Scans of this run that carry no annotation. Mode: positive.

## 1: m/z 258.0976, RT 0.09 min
m/z int
240.134 1000
239.093 600
198.016 418
241.067 415
169.115 249
214.115 176
175.066 173
201.983 168
186.159 161
199.193 152

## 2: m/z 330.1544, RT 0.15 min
m/z int
186.048 1000
312.361 892
313.261 397
311.195 283
244.926 240
270.085 236
272.121 219
207.209 213
145.136 173
274.216 153

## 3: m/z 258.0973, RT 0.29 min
m/z int
241.180 1000
239.245 610
240.159 582
198.049 419
216.907 351
217.985 182
199.986 159
223.199 151
216.177 145
211.984 116

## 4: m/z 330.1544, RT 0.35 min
m/z int
330.152 1000
185.928 256
312.177 188
272.114 109
313.117 98
244.898 79
311.335 66
186.917 60
258.072 53
145.176 52

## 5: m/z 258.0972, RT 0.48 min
m/z int
240.179 1000
216.931 704
241.151 679
198.066 562
214.170 402
183.145 228
115.112 198
161.198 178
142.085 160
93.088 147

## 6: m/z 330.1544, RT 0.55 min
m/z int
330.152 1000
186.159 139
312.188 129
313.301 129
270.149 74
311.347 66
254.055 66
253.023 63
272.171 59
294.718 52

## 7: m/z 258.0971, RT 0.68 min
m/z int
241.194 1000
217.076 973
239.261 531
208.105 372
167.987 332
199.983 248
186.177 245
222.028 164
214.145 157
166.056 135

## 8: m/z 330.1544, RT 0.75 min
m/z int
330.159 1000
312.198 182
186.124 128
313.089 95
272.194 85
311.301 78
211.206 73
258.210 53
248.136 51
145.111 48

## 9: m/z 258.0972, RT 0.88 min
m/z int
240.262 1000
241.133 821
200.193 509
239.213 458
212.049 248
213.030 159
184.191 153
193.887 145
180.029 124
213.860 106

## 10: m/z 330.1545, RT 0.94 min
m/z int
186.058 1000
313.195 698
145.095 503
272.078 486
247.964 441
253.074 353
245.066 349
252.078 343
254.227 312
270.045 309

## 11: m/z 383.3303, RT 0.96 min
m/z int
365.256 1000
157.105 138
323.777 97
285.230 91
253.286 90
299.085 85
366.336 80
163.209 70
239.196 68
81.103 62

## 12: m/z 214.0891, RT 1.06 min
m/z int
197.168 1000
196.027 872
173.081 260
89.087 222
100.083 169
138.172 168
150.169 130
157.199 104
156.108 69
57.907 50

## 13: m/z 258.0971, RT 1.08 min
m/z int
241.283 1000
216.842 960
59.026 479
213.133 470
239.126 467
217.750 343
198.246 259
184.164 170
230.958 137
202.179 122

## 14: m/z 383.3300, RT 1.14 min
m/z int
365.265 1000
323.021 140
157.191 92
295.223 76
366.302 73
309.244 70
271.191 65
109.132 60
239.230 56
324.008 56

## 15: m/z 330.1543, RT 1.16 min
m/z int
330.154 1000
186.137 111
313.214 99
312.356 89
270.077 88
311.240 68
258.208 63
252.056 59
247.956 58
295.263 52

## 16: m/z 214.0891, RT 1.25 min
m/z int
197.145 1000
172.880 559
205.105 538
155.092 411
211.029 258
151.971 230
182.061 219
101.095 215
102.103 208
171.986 189

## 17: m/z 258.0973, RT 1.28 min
m/z int
241.091 1000
186.153 420
240.258 298
216.989 223
214.101 183
235.004 162
225.138 148
214.994 123
147.128 82
230.274 79

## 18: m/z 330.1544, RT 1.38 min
m/z int
186.058 1000
312.194 795
311.333 551
244.725 372
269.880 340
248.228 309
313.176 260
295.187 205
272.099 183
211.061 172

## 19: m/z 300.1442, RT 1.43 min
m/z int
282.093 1000
283.213 503
258.900 421
244.305 287
200.105 194
242.077 172
240.048 141
155.068 133
281.220 127
256.047 118

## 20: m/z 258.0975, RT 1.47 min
m/z int
240.183 1000
241.175 877
186.001 423
216.998 361
198.150 266
135.147 257
184.031 247
175.029 238
200.077 234
198.960 182

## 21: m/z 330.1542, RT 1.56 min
m/z int
312.295 1000
186.070 720
272.337 683
313.255 653
270.155 525
248.066 467
311.311 409
244.902 360
258.069 301
322.248 253

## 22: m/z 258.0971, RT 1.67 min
m/z int
217.090 1000
197.960 743
240.110 682
241.305 459
183.136 305
214.966 304
243.112 201
216.050 181
230.243 155
201.086 143

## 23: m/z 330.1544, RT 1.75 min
m/z int
186.163 1000
312.375 718
313.291 580
270.125 424
247.936 402
244.966 378
311.316 332
258.115 281
295.292 214
255.132 210

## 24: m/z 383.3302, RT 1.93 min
m/z int
365.325 1000
247.247 230
323.152 179
157.163 169
257.289 138
366.272 114
325.212 104
163.168 104
225.144 84
253.271 72

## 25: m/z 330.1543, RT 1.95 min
m/z int
313.204 1000
186.188 980
312.216 947
288.823 801
270.036 586
258.222 476
253.913 364
236.832 364
287.200 327
145.128 319

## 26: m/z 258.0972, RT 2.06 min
m/z int
241.077 1000
240.233 644
217.056 567
186.094 251
216.006 196
200.100 179
215.199 178
129.096 170
197.911 149
234.853 133

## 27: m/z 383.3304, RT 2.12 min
m/z int
365.223 1000
247.287 277
323.146 253
366.232 151
163.125 151
157.052 125
325.207 113
285.074 112
225.196 89
271.164 89

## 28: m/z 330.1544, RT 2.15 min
m/z int
312.246 1000
313.073 636
186.118 591
248.017 281
217.151 262
258.098 254
274.295 249
255.159 229
145.124 218
288.881 181

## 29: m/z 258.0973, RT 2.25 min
m/z int
239.975 1000
241.085 583
226.161 312
217.026 278
216.152 258
198.048 177
156.159 112
235.021 111
145.189 109
230.224 87

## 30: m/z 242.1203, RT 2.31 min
m/z int
224.127 1000
181.990 956
184.095 344
196.130 277
223.124 245
224.984 210
182.957 209
233.143 143
214.246 140
185.135 135

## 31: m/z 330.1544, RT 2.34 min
m/z int
330.156 1000
186.058 141
145.104 85
258.097 17

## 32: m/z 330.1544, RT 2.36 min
m/z int
312.213 1000
313.219 609
186.165 332
263.204 276
209.931 171
311.355 147
289.032 141
270.180 138
171.193 136
230.115 112

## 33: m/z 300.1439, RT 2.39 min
m/z int
283.148 1000
282.143 803
268.232 146
168.029 118
148.141 85
135.148 75
244.186 66
228.184 60
255.119 58
276.159 57

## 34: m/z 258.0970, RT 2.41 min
m/z int
240.218 1000
241.266 467
200.069 452
216.115 239
213.206 208
230.051 176
217.129 136
215.175 135
213.946 131
199.163 111

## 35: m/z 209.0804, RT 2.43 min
m/z int
148.983 1000
191.017 709
166.993 492
190.087 28
182.140 21
139.111 17
163.071 15
177.097 10

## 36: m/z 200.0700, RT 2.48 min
m/z int
159.077 1000
139.997 738
157.995 377
182.120 318
183.065 99
181.109 76
154.156 61
141.938 52
164.081 45
99.087 34

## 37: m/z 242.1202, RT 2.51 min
m/z int
224.223 1000
225.191 451
200.951 363
181.974 341
167.804 201
126.084 188
133.987 187
181.178 162
114.042 156
124.127 151

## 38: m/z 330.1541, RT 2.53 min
m/z int
186.068 1000
263.148 632
313.099 596
312.226 527
247.935 425
285.342 346
257.949 262
270.066 244
256.118 213
187.139 207

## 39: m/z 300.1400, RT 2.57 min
m/z int
300.141 1000
283.126 872
282.146 373
264.263 90
156.989 63
281.021 54
243.003 44
227.836 44
256.148 44
268.202 42

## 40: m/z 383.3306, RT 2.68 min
m/z int
365.336 1000
300.953 274
157.081 165
163.130 159
175.136 154
247.186 147
366.248 139
323.070 118
271.233 75
325.266 73

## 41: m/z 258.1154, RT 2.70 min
m/z int
240.121 1000
241.172 955
226.181 792
124.015 572
198.137 332
216.948 312
154.002 312
144.152 270
168.195 251
162.085 246

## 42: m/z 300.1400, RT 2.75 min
m/z int
283.229 1000
282.136 588
200.054 172
226.269 149
257.055 125
255.188 116
267.150 101
164.169 95
272.011 92
241.157 92

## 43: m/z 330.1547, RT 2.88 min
m/z int
330.151 1000
312.203 195
186.134 185
247.975 76
313.262 71
311.263 70
269.970 57
245.064 52
272.148 48
255.208 47

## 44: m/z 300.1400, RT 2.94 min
m/z int
282.163 1000
283.106 868
203.162 390
254.244 264
223.215 149
175.176 121
240.035 118
226.274 113
168.054 97
248.261 89

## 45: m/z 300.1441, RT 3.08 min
m/z int
283.201 1000
240.014 827
282.021 742
254.116 370
242.056 323
139.043 219
258.984 216
265.160 178
255.129 160
141.176 141

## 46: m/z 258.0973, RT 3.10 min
m/z int
241.268 1000
240.215 433
216.902 309
239.236 295
215.122 228
226.226 204
230.236 157
200.044 149
186.122 144
197.932 139

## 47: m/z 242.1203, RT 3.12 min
m/z int
182.075 1000
225.128 687
224.129 392
200.820 383
197.832 222
182.943 191
156.972 190
88.053 186
196.234 169
189.220 146

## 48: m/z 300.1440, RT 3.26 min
m/z int
283.242 1000
282.204 983
258.983 305
196.045 247
168.052 127
167.164 127
258.096 102
114.092 97
241.188 94
199.175 88

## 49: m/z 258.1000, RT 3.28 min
m/z int
240.283 1000
217.067 566
186.201 298
249.295 289
197.945 273
190.056 209
178.185 169
239.282 143
132.077 134
123.125 134

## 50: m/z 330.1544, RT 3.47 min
m/z int
186.077 1000
297.244 879
312.331 739
272.130 717
270.166 704
245.023 656
311.246 501
288.925 444
254.112 414
269.315 414

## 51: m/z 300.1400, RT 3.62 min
m/z int
283.213 1000
282.153 774
259.126 100
256.185 89
58.931 85
135.054 82
211.101 73
255.255 71
258.069 66
232.868 62

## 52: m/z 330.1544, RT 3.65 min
m/z int
313.103 1000
269.949 847
186.115 703
312.244 590
285.215 453
272.146 292
252.954 274
271.202 256
258.098 238
95.113 216

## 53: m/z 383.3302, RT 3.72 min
m/z int
365.300 1000
163.163 226
247.274 218
157.131 138
366.256 118
309.232 90
323.221 75
239.237 74
324.941 72
257.226 69

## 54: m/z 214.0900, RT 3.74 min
m/z int
197.222 1000
196.203 546
173.125 319
186.065 191
168.155 135
100.066 115
157.078 81
158.078 72
172.220 53
137.088 50

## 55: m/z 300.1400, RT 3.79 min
m/z int
283.235 1000
282.330 752
258.883 283
240.286 210
225.185 206
190.074 199
214.936 173
80.937 119
266.135 113
129.174 109

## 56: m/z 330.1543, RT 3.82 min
m/z int
247.971 1000
312.310 921
313.174 789
186.096 676
311.374 599
251.975 563
145.129 521
270.017 497
249.002 376
258.049 351

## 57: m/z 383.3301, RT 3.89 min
m/z int
383.331 1000
365.308 388
366.288 104
271.125 79
323.129 71
149.022 70
247.252 67
157.104 55
325.074 55
109.038 49

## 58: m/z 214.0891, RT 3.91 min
m/z int
196.059 1000
197.134 742
112.103 367
158.154 356
173.028 254
168.174 218
186.155 173
157.156 155
107.091 111
172.100 50

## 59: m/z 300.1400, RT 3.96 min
m/z int
283.212 1000
282.279 682
258.924 254
168.086 191
215.018 166
212.048 166
188.181 126
241.159 98
250.074 96
157.040 93

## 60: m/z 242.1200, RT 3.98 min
m/z int
224.237 1000
225.144 916
182.147 755
196.242 539
206.225 373
223.108 351
183.215 220
81.117 144
171.134 142
201.016 117

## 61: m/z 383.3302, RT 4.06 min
m/z int
365.345 1000
247.291 249
366.320 227
157.084 120
163.175 112
322.972 105
257.183 97
143.148 86
347.257 79
301.068 73

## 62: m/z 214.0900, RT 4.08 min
m/z int
111.094 1000
123.088 969
197.232 949
173.007 898
186.096 479
170.182 390
196.216 321
182.027 160

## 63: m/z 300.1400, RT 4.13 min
m/z int
282.086 1000
283.204 840
258.821 470
241.141 320
254.967 269
244.124 214
239.950 196
124.957 191
243.153 183
242.029 178

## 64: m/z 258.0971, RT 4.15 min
m/z int
241.181 1000
216.952 754
239.245 597
240.181 365
201.045 323
230.237 275
212.215 263
198.015 169
210.764 168
197.159 167

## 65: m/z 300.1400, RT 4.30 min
m/z int
282.233 1000
259.092 738
283.216 676
243.205 330
254.193 292
256.976 289
256.084 205
253.298 166
203.054 160
123.119 149

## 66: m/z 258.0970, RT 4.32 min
m/z int
241.112 1000
217.047 895
226.215 701
223.234 667
198.935 569
197.971 556
183.207 484
211.202 477
240.136 354
200.070 344

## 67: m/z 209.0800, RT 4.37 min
m/z int
149.045 1000
191.160 884
167.008 503
190.164 52

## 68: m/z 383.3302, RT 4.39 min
m/z int
365.300 1000
163.168 213
366.340 169
257.159 122
323.081 98
157.143 96
253.287 86
355.380 85
271.149 80
211.206 74

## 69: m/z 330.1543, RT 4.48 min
m/z int
186.098 1000
313.239 975
288.847 933
269.915 899
272.908 674
312.189 634
272.125 588
258.191 458
271.153 422
267.170 386

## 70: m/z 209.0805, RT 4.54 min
m/z int
148.999 1000
191.031 844
166.986 481
189.929 35
181.153 11

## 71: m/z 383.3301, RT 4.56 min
m/z int
365.295 1000
247.237 274
163.129 184
323.076 139
366.347 138
157.102 93
253.035 86
175.142 79
271.305 73
303.261 69

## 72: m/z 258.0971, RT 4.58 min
m/z int
241.252 1000
200.102 395
198.067 331
197.010 276
143.016 255
226.162 222
147.105 153
214.063 111
161.083 103
218.755 103

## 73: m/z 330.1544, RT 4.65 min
m/z int
313.126 1000
186.109 980
311.921 652
258.134 452
288.750 390
253.051 334
270.098 317
272.184 316
295.236 292
269.191 253

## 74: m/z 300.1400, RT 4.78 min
m/z int
300.143 1000
283.172 301
282.211 120
225.140 119
209.986 72
239.985 69
277.013 64
259.042 62
268.111 60
240.762 42

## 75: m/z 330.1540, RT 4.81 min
m/z int
270.115 1000
313.212 901
186.135 768
270.913 648
288.902 496
248.049 471
295.152 371
312.125 364
272.094 304
268.329 302

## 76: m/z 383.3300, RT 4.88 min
m/z int
383.324 1000
365.290 458
366.200 154
247.279 122
325.060 92
323.154 60
157.163 46
163.172 38
309.201 37
225.233 34

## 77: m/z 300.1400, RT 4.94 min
m/z int
283.168 1000
282.281 982
259.081 286
240.943 219
264.048 195
199.057 190
240.147 184
257.046 119
99.909 115
276.960 113

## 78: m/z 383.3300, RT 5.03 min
m/z int
365.314 1000
366.231 270
247.189 254
323.017 236
253.249 199
157.055 183
271.198 159
163.169 159
325.224 130
299.104 94

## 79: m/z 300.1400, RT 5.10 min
m/z int
282.064 1000
283.179 371
240.018 330
263.987 249
259.069 203
265.192 157
200.039 147
217.247 102
255.024 72
285.165 69

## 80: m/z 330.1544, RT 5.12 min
m/z int
312.255 1000
186.065 705
313.170 584
311.345 506
288.983 495
272.309 450
248.054 404
268.318 401
273.072 398
258.218 355

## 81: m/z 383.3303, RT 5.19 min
m/z int
365.280 1000
366.359 277
325.159 133
322.982 97
247.275 93
239.052 90
81.046 71
357.030 70
323.994 69
201.154 65

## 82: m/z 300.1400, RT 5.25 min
m/z int
282.273 1000
259.066 397
283.188 332
281.210 236
168.185 233
240.102 232
215.102 200
254.170 187
242.199 164
101.104 138

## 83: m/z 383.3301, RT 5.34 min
m/z int
365.224 1000
247.267 243
366.292 189
323.089 154
157.129 136
163.124 104
107.140 92
325.077 78
175.155 75
271.259 73

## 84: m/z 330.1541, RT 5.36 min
m/z int
313.212 1000
312.239 918
311.230 761
186.112 530
257.910 410
288.834 381
268.314 380
270.045 252
269.242 202
271.033 192

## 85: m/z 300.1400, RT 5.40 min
m/z int
282.204 1000
283.253 939
240.915 413
240.011 304
259.219 266
264.961 260
242.040 243
263.960 235
129.100 171
268.268 163

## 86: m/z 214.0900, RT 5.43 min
m/z int
197.228 1000
168.158 400
157.177 316
126.053 176
171.169 148
190.127 85
86.101 76
153.106 75
169.159 68
169.943 57

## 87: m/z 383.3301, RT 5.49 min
m/z int
365.283 1000
366.305 399
157.192 180
323.005 173
163.151 172
325.192 151
213.187 108
253.231 92
161.194 88
225.151 88

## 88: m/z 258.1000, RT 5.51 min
m/z int
241.191 1000
240.291 654
258.097 564
216.953 491
199.125 302
186.097 271
239.252 238
198.022 167
214.045 113
213.186 104

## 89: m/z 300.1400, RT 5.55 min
m/z int
283.234 1000
282.098 832
240.065 413
258.975 411
272.127 302
143.988 249
258.211 245
225.233 221
270.044 213
167.989 190

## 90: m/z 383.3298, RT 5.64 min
m/z int
383.326 1000
365.315 613
323.250 89
366.330 81
271.164 75
157.106 66
355.429 63
253.202 51
107.104 49
149.169 46

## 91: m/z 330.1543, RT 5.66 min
m/z int
313.111 1000
185.947 889
270.159 779
311.304 760
312.142 413
145.180 348
288.970 336
170.993 296
187.199 286
188.077 285

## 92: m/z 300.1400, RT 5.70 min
m/z int
283.031 1000
282.157 390
229.209 233
244.295 215
254.048 177
269.318 165
281.206 164
240.861 151
249.202 141
240.094 131

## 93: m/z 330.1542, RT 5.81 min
m/z int
312.264 1000
313.083 811
186.146 633
271.043 420
272.177 411
248.063 336
311.371 290
256.204 255
270.161 243
199.050 240

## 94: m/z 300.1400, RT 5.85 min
m/z int
283.223 1000
282.088 557
258.884 420
239.976 366
243.300 299
199.176 210
123.107 108
106.046 106
242.126 100
200.037 100

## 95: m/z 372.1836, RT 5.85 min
m/z int
372.182 1000
186.058 28
128.953 8
115.093 6
159.121 6

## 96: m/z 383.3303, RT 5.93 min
m/z int
365.286 1000
366.343 329
247.297 171
323.079 141
157.160 94
253.180 86
271.307 73
299.163 68
239.224 68
341.206 66

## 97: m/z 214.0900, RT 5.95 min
m/z int
197.133 1000
168.193 502
196.038 441
155.143 424
179.214 215
173.044 186
124.152 172
81.033 156
172.200 118
138.063 110

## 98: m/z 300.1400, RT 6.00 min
m/z int
283.201 1000
258.985 641
269.964 448
240.066 416
263.984 367
199.026 332
241.186 314
282.286 306
237.864 250
229.100 218

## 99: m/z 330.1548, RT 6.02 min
m/z int
270.095 1000
312.322 986
313.230 846
268.328 638
186.241 609
272.208 601
301.329 357
289.076 353
248.110 303
244.928 300

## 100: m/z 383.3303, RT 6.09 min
m/z int
365.286 1000
366.277 228
322.993 164
157.133 153
163.085 124
247.263 122
253.207 87
271.209 63
107.106 60
239.119 59

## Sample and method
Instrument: LTQ Velos ETD
Run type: blank
Method: LC-MS/MS lipidomics, positive mode
Data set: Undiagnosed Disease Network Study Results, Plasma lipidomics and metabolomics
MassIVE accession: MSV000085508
